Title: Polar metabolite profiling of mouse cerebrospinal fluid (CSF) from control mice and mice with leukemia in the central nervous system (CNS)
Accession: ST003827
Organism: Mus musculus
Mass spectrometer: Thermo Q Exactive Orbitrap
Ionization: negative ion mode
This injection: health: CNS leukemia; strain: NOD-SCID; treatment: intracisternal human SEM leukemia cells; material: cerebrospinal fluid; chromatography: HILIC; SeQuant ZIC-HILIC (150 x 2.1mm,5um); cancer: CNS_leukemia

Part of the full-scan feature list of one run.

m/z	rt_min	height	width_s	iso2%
391.025	1.83	2.8e6	11	-
382.998	1.83	1.5e6	11	-
388.061	1.83	1.0e6	11	-
94.113	1.84	3.7e6	13	-
422.959	1.84	3.0e6	8	-
736.179	1.84	2.8e6	13	-
378.975	1.84	2.3e6	13	-
815.032	1.84	2.2e6	11	-
94.226	1.84	2.1e6	13	-
185.969	1.84	1.8e6	16	-
426.987	1.84	1.4e6	12	-
305.019	1.84	1.4e6	10	-
94.753	1.84	1.3e6	14	-
879.980	1.84	1.3e6	14	-
363.978	1.84	1.2e6	12	-
122.991	1.84	1.2e6	16	-
209.085	1.84	1.1e6	11	-
423.970	1.84	1.0e6	6	-
337.013	1.84	1.0e6	8	-
633.091	1.84	1.0e6	8	-
269.131	1.84	9.5e5	8	-
239.129	1.84	8.5e5	5	-
223.101	1.84	8.2e5	7	-
94.334	1.84	7.3e5	11	-
308.990	1.84	6.1e5	12	-
583.361	1.84	5.6e5	14	-
277.975	1.84	5.3e5	9	-
661.123	1.84	4.8e5	7	-
421.038	1.86	1.1e6	9	-
336.013	1.86	1.0e6	11	-
316.011	1.86	7.1e5	7	-
408.982	1.87	5.0e6	12	-
878.977	1.87	2.4e6	11	-
309.171	1.87	2.2e6	12	-
154.996	1.87	1.5e6	5	-
832.989	1.87	1.4e6	9	-
378.813	1.87	1.1e6	9	-
847.088	1.87	1.0e6	11	-
181.992	1.87	9.5e5	8	-
290.991	1.87	8.9e5	11	-
698.011	1.87	8.8e5	6	-
334.002	1.87	8.5e5	13	-
413.197	1.87	8.4e5	14	-
135.986	1.87	8.3e5	13	-
346.033	1.87	8.2e5	8	-
880.976	1.87	6.8e5	8	-
346.044	1.87	6.6e5	4	-
108.004	1.87	6.1e5	21	-
225.928	1.87	5.0e5	6	-
288.016	1.87	4.7e5	8	-
395.968	1.89	1.0e6	3	-
393.023	1.89	4.6e6	13	-
212.003	1.89	2.1e6	11	-
259.985	1.89	1.9e6	9	-
226.006	1.89	1.9e6	5	-
257.990	1.89	1.8e6	11	-
294.180	1.89	1.8e6	8	-
868.987	1.89	1.8e6	16	-
154.003	1.89	1.4e6	9	-
210.041	1.89	1.2e6	16	-
199.171	1.89	1.2e6	13	-
410.979	1.89	1.2e6	13	-
195.070	1.89	1.1e6	11	-
422.950	1.89	1.0e6	3	-
351.005	1.89	9.7e5	14	-
239.060	1.89	9.4e5	7	-
373.992	1.89	8.8e5	11	-
353.975	1.89	8.4e5	13	-
341.061	1.89	8.1e5	12	-
416.948	1.89	8.1e5	17	-
168.989	1.89	7.9e5	9	-
378.968	1.89	7.3e5	6	-
617.097	1.89	5.8e5	8	-
239.096	1.89	5.7e5	5	-
225.010	1.89	5.0e5	4	-
277.181	1.89	4.6e5	5	-
242.020	1.89	4.3e5	5	-
505.971	1.91	9.2e5	11	-
619.076	1.91	7.6e5	8	-
349.978	1.92	2.2e6	11	-
153.999	1.92	1.5e6	8	-
257.982	1.92	1.1e6	5	-
154.004	1.92	9.7e5	9	-
226.009	1.92	9.7e5	5	-
394.025	1.92	8.0e5	12	-
396.962	1.92	7.7e5	10	-
193.091	1.92	7.4e5	6	-
409.986	1.92	6.3e5	13	-
375.996	1.92	5.3e5	8	-
297.145	1.92	4.4e5	8	-
267.025	1.92	4.4e5	6	-
438.991	1.92	4.4e5	5	-
244.018	1.92	4.2e5	5	-
350.985	1.95	3.0e6	13	57
503.974	1.95	2.6e6	11	-
456.974	1.95	2.4e6	13	-
458.969	1.95	1.5e6	11	-
185.155	1.95	1.1e6	13	-
332.975	1.95	1.1e6	7	-
251.483	1.95	9.3e5	6	-
